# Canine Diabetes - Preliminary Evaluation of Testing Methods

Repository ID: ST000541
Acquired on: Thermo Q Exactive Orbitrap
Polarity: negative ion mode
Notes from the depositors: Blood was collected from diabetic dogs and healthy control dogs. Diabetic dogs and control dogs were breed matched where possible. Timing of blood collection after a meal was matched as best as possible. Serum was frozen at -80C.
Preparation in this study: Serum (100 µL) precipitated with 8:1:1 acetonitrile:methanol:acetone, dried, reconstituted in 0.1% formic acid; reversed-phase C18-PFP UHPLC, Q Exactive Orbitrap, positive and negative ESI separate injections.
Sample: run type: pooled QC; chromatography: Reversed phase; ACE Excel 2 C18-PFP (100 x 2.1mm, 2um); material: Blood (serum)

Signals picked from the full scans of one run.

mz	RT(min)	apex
329.0997	9.18	1.5e5
316.1002	9.18	1.3e5
241.1079	9.18	1.2e5
275.1302	9.18	1.1e5
356.9965	9.18	1.6e5
81.0336	9.18	1.5e5
245.1393	9.19	4.9e5
212.0019	9.19	2.6e5
172.8675	9.19	1.5e5
126.8809	9.19	1.2e5
153.0921	9.19	4.8e5
189.1131	9.19	4.4e5
170.8707	9.19	2.3e5
248.1113	9.19	1.4e5
128.8780	9.19	9.8e4
441.2106	9.19	6.2e5
457.1754	9.19	3.2e5
463.1936	9.19	1.8e5
261.0206	9.19	1.4e5
275.1136	9.19	9.6e4
277.0664	9.20	5.0e5
164.8357	9.20	3.2e5
211.0969	9.20	2.0e5
349.2017	9.20	1.6e5
339.0371	9.20	1.4e5
255.0857	9.20	1.1e5
287.0217	9.20	2.6e5
173.1186	9.20	1.9e5
272.0527	9.20	1.3e5
645.2185	9.20	1.1e5
225.0529	9.20	1.0e5
278.9906	9.20	9.8e4
245.0560	9.21	5.4e5
307.0565	9.21	1.5e5
430.1240	9.21	1.3e5
71.0122	9.21	2.0e5
347.1701	9.21	1.7e5
243.1226	9.21	5.6e5
143.1081	9.21	2.5e5
451.1041	9.21	2.4e5
